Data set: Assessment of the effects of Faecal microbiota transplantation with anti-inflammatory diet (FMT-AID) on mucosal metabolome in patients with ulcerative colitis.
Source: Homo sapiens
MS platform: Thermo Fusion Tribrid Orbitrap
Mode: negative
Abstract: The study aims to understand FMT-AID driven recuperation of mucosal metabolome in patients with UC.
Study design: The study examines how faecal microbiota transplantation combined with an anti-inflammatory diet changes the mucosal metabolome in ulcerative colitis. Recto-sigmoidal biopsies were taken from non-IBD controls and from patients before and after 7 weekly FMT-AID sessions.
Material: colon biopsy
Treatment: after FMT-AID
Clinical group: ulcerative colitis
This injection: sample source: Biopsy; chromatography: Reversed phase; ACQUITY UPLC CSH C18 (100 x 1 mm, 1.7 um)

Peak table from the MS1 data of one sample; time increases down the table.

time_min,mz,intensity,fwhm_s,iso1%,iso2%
5.23,68.996,5.8e3,18,-,-
5.23,232.932,5.7e3,20,-,-
5.26,364.153,5.3e4,9,-,-
5.26,91.013,4.4e4,25,-,-
5.26,185.043,3.4e4,11,-,-
5.26,294.110,9.6e3,9,-,-
5.26,116.926,8.7e3,206,-,-
5.26,160.066,7.1e3,21,-,-
5.26,649.082,7.1e3,44,-,-
5.26,357.873,6.2e3,25,-,-
5.26,241.892,5.8e3,23,-,-
5.26,132.868,5.2e3,14,-,-
5.29,450.088,1.6e4,9,-,-
5.29,175.061,1.4e4,16,-,-
5.29,369.861,1.0e4,163,-,-
5.29,345.178,1.0e4,12,-,-
5.29,208.935,9.7e3,36,-,-
5.29,155.874,8.8e3,73,-,-
5.29,396.891,5.9e3,23,-,-
5.32,221.093,2.7e4,9,-,-
5.32,319.140,1.1e4,20,-,-
5.32,316.152,9.5e3,9,-,-
5.32,245.114,9.3e3,14,-,-
5.32,248.078,7.2e3,11,-,-
5.32,327.859,5.9e3,7,-,-
5.34,144.066,6.5e4,165,-,-
5.34,167.033,4.0e4,7,-,-
5.34,213.038,2.7e4,7,-,-
5.34,229.003,1.7e4,9,-,-
5.34,235.020,1.4e4,7,-,-
5.34,83.050,1.4e4,9,-,-
5.34,159.103,8.4e3,112,-,-
5.34,324.037,7.5e3,20,-,-
5.34,114.056,6.7e3,14,-,-
5.34,286.909,6.1e3,11,-,-
5.37,251.114,3.2e4,9,-,-
5.37,135.902,7.7e3,53,-,-
5.40,339.058,8.6e4,9,13,-
5.40,333.041,7.3e4,9,-,-
5.40,90.993,3.5e4,9,-,-
5.40,127.015,3.5e4,455,-,-
5.40,401.028,3.0e4,9,-,-
5.40,348.005,2.6e4,7,-,-
5.40,394.011,2.5e4,9,-,-
5.40,298.141,2.3e4,9,-,-
5.40,407.045,1.9e4,7,-,-
5.40,469.016,1.5e4,7,-,-
5.40,461.998,1.3e4,7,-,-
5.40,130.059,1.2e4,464,-,-
5.40,443.993,1.1e4,7,-,-
5.40,345.119,9.2e3,9,-,-
5.40,127.004,6.3e3,34,-,-
5.40,689.074,6.2e3,21,-,-
5.40,237.062,6.2e3,14,-,-
5.43,628.070,4.6e4,114,-,-
5.43,137.035,9.4e3,82,-,-
5.43,195.989,7.5e3,30,-,-
5.43,137.991,6.7e3,34,-,-
5.43,349.162,6.2e3,9,-,-
5.43,201.113,6.1e3,20,-,-
5.46,142.066,8.0e4,9,-,-
5.46,583.360,4.3e4,7,-,-
5.46,497.189,2.6e4,9,-,-
5.46,275.115,2.3e4,7,-,-
5.46,277.065,1.6e4,12,-,-
5.46,167.035,6.5e3,16,-,-
5.46,208.054,6.5e3,18,-,-
5.46,241.892,5.7e3,12,-,-
5.49,259.076,3.1e4,9,-,-
5.49,272.162,1.3e4,9,-,-
5.49,588.075,1.1e4,76,-,-
5.49,372.087,1.0e4,7,-,-
5.49,295.128,6.9e3,12,-,-
5.49,111.045,6.8e3,48,-,-
5.52,400.198,1.0e5,9,24,-
5.52,240.994,9.6e4,7,-,-
5.52,227.140,5.9e4,18,-,-
5.52,227.104,4.3e4,9,-,-
5.52,146.923,3.1e4,11,-,-
5.52,90.994,3.0e4,9,-,-
5.52,541.300,1.5e4,7,-,-
5.52,351.998,9.0e3,169,-,-
5.52,202.072,7.7e3,27,-,-
5.52,229.012,6.2e3,53,-,-
5.55,464.171,8.1e4,7,16,-
5.55,219.051,4.2e4,12,-,-
5.55,91.013,4.0e4,21,-,-
5.55,295.140,3.3e4,9,-,-
5.55,314.068,2.9e4,7,-,-
5.55,219.087,2.4e4,18,-,-
5.55,393.142,1.8e4,7,-,-
5.55,302.136,1.5e4,11,-,-
5.55,262.084,1.1e4,20,-,-
5.55,248.078,9.6e3,190,-,-
5.55,363.178,8.6e3,11,-,-
5.55,173.118,8.1e3,89,-,-
5.55,325.901,8.0e3,11,-,-
5.55,208.934,7.6e3,16,-,-
5.55,145.942,6.3e3,9,-,-
5.55,190.946,5.3e3,12,-,-
